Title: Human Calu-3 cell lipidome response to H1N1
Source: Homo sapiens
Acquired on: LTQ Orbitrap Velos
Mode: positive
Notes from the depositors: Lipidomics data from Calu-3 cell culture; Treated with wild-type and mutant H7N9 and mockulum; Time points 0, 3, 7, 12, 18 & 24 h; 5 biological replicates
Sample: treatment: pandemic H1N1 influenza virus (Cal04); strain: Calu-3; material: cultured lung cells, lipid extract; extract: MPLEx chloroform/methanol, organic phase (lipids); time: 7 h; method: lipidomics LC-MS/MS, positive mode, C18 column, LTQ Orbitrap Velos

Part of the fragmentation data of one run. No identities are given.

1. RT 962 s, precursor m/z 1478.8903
431.0825,207
587.7709,147
597.8099,147
896.9531,191
990.6829,295
1031.4821,205
1084.3580,276
1087.9192,211
1144.4540,287
1280.8312,322
1298.2280,165
1301.5186,272
1310.6755,353
1337.5537,155
1347.0613,148
1380.2617,343
1395.9259,867
1407.4446,197
1421.4348,999
1424.4192,152
1437.7003,146
1466.5573,156

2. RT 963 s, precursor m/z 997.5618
319.0934,27
375.1520,61
376.1538,52
391.0888,32
431.2199,47
432.1962,21
509.2713,551
510.1053,23
510.2745,999
511.0836,130
511.2778,565
529.0926,57
546.6766,22
549.2070,72
550.2129,130
551.2092,807
567.2067,26
568.2256,44
569.2180,365
941.4694,38
959.4968,70
997.5478,83

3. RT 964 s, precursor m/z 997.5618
509.3847,418
510.3930,838
511.3029,457
512.1827,35
532.4139,43
549.2039,31
550.3423,164
551.2589,999
552.2970,96
884.6212,88
885.7194,74
936.5469,59
939.3383,25
940.5784,734
941.5283,693
942.5222,120
943.6718,37
958.6261,46
959.5564,37
965.3466,113
975.5616,33
979.9647,54

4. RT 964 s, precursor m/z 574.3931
93.0213,61
99.8841,64
123.0575,67
128.1053,999
133.9620,64
161.9072,62
174.2242,61
205.9266,60
212.1561,68
261.1161,77
263.0310,179
264.8348,63
300.2614,66
336.7847,63
375.1673,897
389.2988,94
431.2250,441
432.2149,91
454.3780,62
475.4203,70
487.9344,73
549.5193,70

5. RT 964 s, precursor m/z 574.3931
128.0011,150
133.0699,51
205.1675,41
295.2473,30
335.8828,53
361.0975,46
384.2455,38
389.3992,203
426.2230,36
427.5027,101
431.3351,86
447.2070,42
449.1870,29
487.3094,999
514.3665,37
529.4711,61
530.3844,206
539.3517,56
543.4249,54
556.4346,62
557.5412,151
565.8157,108

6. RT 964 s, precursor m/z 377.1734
263.0412,63
264.0462,214
265.0485,308
319.1054,28
320.1080,335
321.1106,999
377.1727,796

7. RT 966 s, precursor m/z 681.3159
139.9961,74
195.0587,999
281.1877,116
295.8845,140
337.8370,130
343.7538,81
354.7798,193
383.0735,125
384.4413,325
462.8629,154
472.2733,124
543.3065,103
593.6168,78
611.1879,163
621.5943,184
623.4952,88
630.4285,69
633.6326,80
638.1909,119
663.4346,170
664.4530,107
672.6913,78

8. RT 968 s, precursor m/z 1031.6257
190.9558,75
204.9409,82
214.7970,72
311.2542,70
329.2413,75
331.7886,67
375.1494,253
380.0219,79
426.3704,72
431.2151,111
462.1194,80
532.3162,70
684.3232,73
707.0538,79
820.2859,68
845.6347,71
846.0721,75
919.3616,294
920.3621,132
965.2866,93
975.4302,999
976.4266,449

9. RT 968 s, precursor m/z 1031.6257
473.1594,24
529.1488,34
545.3777,49
585.1805,35
788.4717,32
918.5339,36
919.4312,105
926.4010,24
957.3245,45
971.5219,35
973.5162,124
974.4720,487
975.4421,999
976.4636,551
987.6692,23
988.5438,31
1012.4564,28
1013.7576,29
1014.6549,25
1015.5598,32

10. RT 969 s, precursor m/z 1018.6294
94.8788,39
119.0041,45
244.1813,43
287.1784,43
298.2821,38
398.3307,39
402.9193,37
431.2159,68
531.2532,999
532.2570,902
555.1602,102
556.1772,46
557.1639,83
571.1931,185
572.1962,273
573.1898,328
583.5802,46
589.2023,87
590.2063,129
591.2036,157
663.5093,43
716.8634,39

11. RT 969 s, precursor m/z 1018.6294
381.1718,23
471.3044,31
511.5315,25
531.3252,992
532.2385,999
533.2177,34
555.1425,23
556.2921,34
557.2006,57
563.6665,26
571.2478,425
572.2123,610
573.2561,551
604.7004,22
661.4624,20
898.1270,22
962.5520,24
977.9622,22
986.3171,44
1000.7124,102

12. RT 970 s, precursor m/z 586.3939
194.7722,22
224.0504,26
243.1771,42
312.1812,22
345.0965,25
415.4663,43
439.9505,88
454.2015,27
481.5222,42
486.5860,48
487.3875,209
510.1924,24
526.3344,713
527.4326,205
529.2778,49
530.2849,73
531.3409,25
544.4063,62
545.3187,260
550.9622,30
569.2859,999

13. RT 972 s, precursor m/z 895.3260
335.1299,70
335.9620,48
391.1061,287
392.1817,210
393.1616,87
441.3822,38
447.1154,912
448.2393,999
449.2259,639
689.9879,23
808.8962,26
834.3862,28
876.7614,54

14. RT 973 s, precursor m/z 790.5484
177.1039,30
183.9220,34
221.1678,45
265.2370,57
295.1760,36
353.1137,33
355.0623,22
481.1380,25
565.3566,30
577.5226,22
604.4298,80
605.6259,999
632.3045,27
636.5281,27
687.1517,26
715.8596,35
730.0859,35
734.1987,34
767.4308,28
772.5032,123
773.5927,763
781.0308,29

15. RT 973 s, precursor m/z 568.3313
104.1057,497
124.9982,26
184.0706,999
258.1066,24
510.2748,150
550.3211,58
568.3317,70

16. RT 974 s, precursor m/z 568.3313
183.9768,209
481.1899,42
509.2028,41
510.2853,139
513.1876,33
550.3358,999

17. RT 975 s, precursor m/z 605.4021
137.1741,40
152.9274,32
165.1946,50
177.1511,35
247.2054,78
265.2220,999
266.3325,34
267.2519,320
268.2745,28
271.2276,32
319.0439,35
320.3106,32
321.3586,173
323.3001,49
329.2592,29
530.4607,51
531.6051,236
544.3983,77
545.2855,54
549.3563,56
562.3411,62
587.3678,39

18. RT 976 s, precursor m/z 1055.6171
309.2188,184
354.2287,162
486.1998,312
546.3993,383
547.4397,999
747.4785,125
892.0854,282
923.0106,132
926.4631,133
983.4578,245
993.4183,177
994.3344,696
995.6387,578
996.2966,139
997.8573,174
1012.8505,133
1013.5519,266
1020.2510,172
1029.0510,131
1037.7466,152
1038.6814,439
1049.9240,144

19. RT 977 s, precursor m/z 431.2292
98.9828,289
208.9503,63
210.9462,36
243.0131,32
263.0435,78
319.1046,529
375.1000,23
375.1663,999

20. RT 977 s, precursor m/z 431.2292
208.9258,21
318.8794,129
320.8815,230
375.1289,999

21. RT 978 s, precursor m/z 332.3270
119.0840,847
212.2343,320
332.3266,999

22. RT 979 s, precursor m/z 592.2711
128.0371,54
146.0471,159
551.3749,20
574.3787,999
575.4100,253

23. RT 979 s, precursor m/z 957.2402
242.9633,24
455.0206,68
493.0533,23
494.0569,32
495.0511,298
509.0834,73
510.0873,97
511.0818,999
528.0953,22
529.0917,291
957.2391,31

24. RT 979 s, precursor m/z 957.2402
493.1510,33
494.1349,33
495.1232,89
509.0712,282
510.1261,275
511.0934,999
512.1379,21
689.1470,43
939.7651,20

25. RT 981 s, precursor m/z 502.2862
361.2660,999
361.9176,21
443.2209,54
484.2646,127
485.3850,85

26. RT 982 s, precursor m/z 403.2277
133.0502,294
219.0029,165
224.0127,154
246.2002,234
253.1461,999
256.2120,216
267.8268,205
301.2092,858
329.2288,606
345.0579,108
347.1342,154
360.2603,633
375.2860,362
386.1676,143

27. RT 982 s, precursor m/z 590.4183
93.0688,33
104.1058,132
119.0477,30
121.0632,561
131.0684,44
133.0842,999
135.0786,64
146.9796,58
147.0786,264
149.0941,122
163.1094,78
165.0887,398
175.0942,22
177.1096,156
191.1036,40
193.1190,31
209.1142,84
247.2023,917
273.2172,49
289.2494,24
291.2280,736
531.2409,158

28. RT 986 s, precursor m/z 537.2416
133.0839,143
149.0425,904
150.0415,146
167.0535,165
221.0798,148
223.0594,146
239.0921,100
281.0463,710
282.0470,869
299.0573,999
300.0575,911
322.9066,125
342.0129,196
344.9730,168
345.9718,213
359.0266,114
360.0229,177
415.0300,177
416.0305,799
419.8467,278
478.8569,315
510.0864,121

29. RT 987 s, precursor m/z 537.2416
281.1263,161
281.9851,144
313.3553,35
327.3020,34
365.3037,30
436.9669,49
449.1721,29
452.1585,54
455.3709,39
458.0058,30
474.3437,29
476.4700,43
477.5513,62
479.3533,107
491.1918,30
504.2188,264
518.8045,134
519.4853,85
520.2260,999
526.3669,21
528.3348,134

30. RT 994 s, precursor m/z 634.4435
121.0631,236
131.0683,77
133.0842,999
135.0787,36
147.0784,141
149.0939,96
163.1096,48
165.0886,274
167.1037,26
175.0941,35
177.1096,224
191.1039,53
193.1193,39
209.1141,96
221.1355,26
235.1304,26
247.2021,464
273.2174,63
289.2481,25
291.2279,736
317.2426,26
335.2538,55

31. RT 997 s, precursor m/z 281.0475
68.9581,27
137.1429,45
149.0723,44
151.1149,34
156.9815,22
161.0461,36
169.1481,44
171.1777,28
197.1771,66
199.2293,42
215.0414,25
222.9537,39
235.2989,50
239.0410,23
245.3089,213
253.1636,96
263.2391,999
264.0744,59

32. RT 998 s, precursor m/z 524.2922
106.0484,164
120.9644,220
145.9956,40
155.0082,31
164.0060,487
184.0706,20
265.2491,21
339.2843,314
361.2687,279
383.2504,361
463.2057,47
481.2255,999

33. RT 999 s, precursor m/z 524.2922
163.9739,56
339.2969,682
383.3888,36
401.2583,53
419.2778,72
463.1830,48
481.2412,999
482.3019,21
506.3121,734
507.3107,24

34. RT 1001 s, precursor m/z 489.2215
135.0269,35
355.2310,32
376.1998,66
377.2392,119
386.2767,26
396.1776,29
400.1616,29
401.0931,47
427.1551,42
428.9893,76
432.2834,313
433.1998,999
434.0592,39
445.0935,94
451.0200,35
466.3956,28
470.5432,60
471.4370,241
472.3771,189
479.9408,43
480.8493,30
487.3792,25

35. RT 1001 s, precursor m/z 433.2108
98.9829,999
193.0983,74
208.9501,145
210.9470,195
212.9440,21
244.9932,24
320.9156,20
322.9115,20
377.0834,25

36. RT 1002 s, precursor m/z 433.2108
104.9875,71
208.9730,56
210.8942,100
309.2223,79
313.0782,30
318.9986,124
320.8623,999
321.9024,33
322.8910,825
337.2441,64
348.9561,20
377.1258,131
415.2001,236

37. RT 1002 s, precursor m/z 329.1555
91.0531,32
98.9828,582
105.0321,39
105.0684,111
117.0687,26
131.0473,22
131.0837,37
133.0630,81
174.9890,67
176.9859,43
187.1089,685
195.0334,71
203.0437,53
203.0671,42
208.1170,21
209.0928,414
227.1394,50
255.1155,25
268.2595,999
269.1861,161

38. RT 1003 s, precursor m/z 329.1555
174.9649,30
176.9730,76
187.0359,491
192.9464,46
197.0038,68
203.0769,63
207.1567,117
209.0730,512
212.9718,118
238.0847,31
251.0136,449
252.9169,999
255.1732,60
268.2302,855
269.1029,375
271.2674,51
272.9987,474
283.1087,53
285.0558,37
287.2289,52
311.2565,354
312.3865,54

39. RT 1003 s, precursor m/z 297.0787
91.0530,999
95.0844,169
97.1000,66
105.0684,300
107.0842,71
109.0997,169
121.0987,66
123.1148,84
129.0683,102
133.0991,56
135.1153,69
137.1309,60
149.1301,67
167.0831,98
181.0981,246
193.0984,371
205.0982,544
219.1134,515
243.2063,63
261.2168,161
279.2279,586
281.0469,314

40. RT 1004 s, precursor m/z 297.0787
167.0775,30
181.1199,104
193.1524,23
205.0499,22
219.0486,470
237.1913,26
251.1768,35
254.7775,22
261.1324,94
279.1797,605
281.0301,999

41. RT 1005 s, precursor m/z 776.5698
112.0806,40
117.0896,93
117.1086,51
126.9851,43
133.0842,999
140.1195,55
155.8113,40
177.1100,218
184.0706,610
211.9283,39
213.8477,46
241.0266,41
312.8798,39
408.1316,41
537.9678,39
673.5874,46
685.4426,44

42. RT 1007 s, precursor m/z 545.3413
104.1056,523
105.1089,99
184.0705,999
185.0741,193
258.1058,21
527.3239,90
545.3355,143

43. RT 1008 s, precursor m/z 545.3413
184.0155,324
185.0445,37
485.2205,33
526.3641,999
527.3352,881

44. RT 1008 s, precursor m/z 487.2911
319.1050,200
375.1671,999
431.2282,131

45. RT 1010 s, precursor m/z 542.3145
104.1057,536
146.9797,85
337.2691,33
483.2412,999
542.3132,255

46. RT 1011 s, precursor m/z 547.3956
90.0619,130
104.1056,214
121.0631,451
122.0665,162
133.0840,999
134.0874,294
147.0782,161
165.0885,448
166.0920,196
167.9772,229
177.1095,201
184.0705,299
185.0744,150
186.0745,163
207.9952,163
247.2021,291
248.2053,404
291.2278,349
292.2313,614
340.2873,152
460.2453,296
486.1997,201

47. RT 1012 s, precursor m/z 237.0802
116.9665,999
134.9768,112
152.9871,29
195.0333,918
237.0785,102

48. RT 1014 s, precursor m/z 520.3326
104.1057,529
184.0707,999
258.1065,25
337.2692,24
502.3219,94
520.3320,185

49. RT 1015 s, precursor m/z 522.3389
104.1057,492
105.1089,162
167.9772,29
184.0706,999
185.0742,385
186.0749,270
504.3280,143
522.3380,449

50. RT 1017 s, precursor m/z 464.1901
108.0178,26
110.9358,30
124.9268,29
124.9980,73
163.0133,161
171.1353,175
181.0234,76
184.0700,77
193.0589,39
242.1704,61
257.0296,91
270.2386,999
275.0048,59
350.3355,29
351.0301,36
405.2339,547
408.0989,121
417.2157,38
435.9176,28
447.9775,28

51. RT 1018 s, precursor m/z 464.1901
135.1684,52
171.0635,140
257.0544,165
258.1694,208
270.2320,760
271.1655,128
387.1674,429
402.2861,69
403.8935,190
405.4572,277
406.4370,190
408.0858,577
409.0907,153
419.2364,79
420.0939,59
423.4214,77
428.2741,75
433.1020,145
433.7838,126
446.4254,397
447.1436,999
455.4611,399

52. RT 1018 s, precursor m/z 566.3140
104.1057,734
146.9796,330
361.2687,53
383.2508,55
463.2149,44
507.2402,999

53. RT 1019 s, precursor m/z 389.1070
93.0687,63
133.0845,113
143.0988,62
149.0215,161
240.7933,74
277.0361,192
302.9131,64
329.9542,192
330.9561,205
333.0963,999
368.3523,65
371.2928,126

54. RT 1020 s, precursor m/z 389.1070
143.1082,21
155.0872,31
187.2001,23
235.0645,27
255.2038,36
259.0329,32
279.2031,45
287.7392,25
295.2256,43
296.8535,58
311.2797,25
327.3835,35
329.0435,94
333.0771,999
346.0480,43
356.7682,25
371.2774,309
372.2177,227
380.0862,159

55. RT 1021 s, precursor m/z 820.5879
97.1001,57
111.1153,34
117.0894,161
131.0686,61
133.0842,999
175.0955,22
177.1095,244
184.0707,60
221.1367,30
257.2437,22
415.8896,20
530.3191,22
530.6940,21
733.5003,109

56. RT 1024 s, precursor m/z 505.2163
100.8614,48
108.0432,80
121.1003,71
121.9701,46
155.0082,999
217.7469,52
247.2399,85
265.2480,309
278.8293,47
352.2772,119
377.1656,70
419.2502,64
433.2311,82
447.2278,67
463.2141,277

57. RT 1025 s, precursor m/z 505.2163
168.0332,28
176.9285,31
216.0830,32
272.1169,25
364.2354,41
392.1050,42
393.0903,40
401.9153,37
408.3361,114
418.2381,46
419.3638,999
432.2710,31
446.1828,165
447.2697,54
450.1414,83
453.3612,27
461.3702,30
465.2194,32
474.3690,36
475.7888,41
488.3890,651
489.3653,932

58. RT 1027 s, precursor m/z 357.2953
113.0592,161
115.0169,442
132.9524,309
205.0891,128
219.1693,70
227.1130,168
235.1411,96
244.2558,69
245.2170,999
247.1231,142
265.2595,190
269.0730,145
283.1839,131
297.0114,105
313.0089,70
314.2794,75
315.3678,73
321.2700,105
325.3096,182
339.2078,975
340.1688,70
341.1473,129

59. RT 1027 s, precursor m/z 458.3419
121.0631,711
133.0840,999
147.0781,118
149.0941,37
165.0885,899
177.1092,99
209.1141,354
227.1249,62
231.8629,27
235.1854,39
247.2021,245
265.2458,37
271.1484,63
285.7352,35
291.2278,463
315.1756,976
319.1060,40
413.3530,31
441.3114,81

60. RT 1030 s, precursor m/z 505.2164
335.1856,25
362.2622,48
364.3514,113
449.0464,52
485.3162,26
487.3401,486
488.3020,999
488.9756,81
496.5501,32
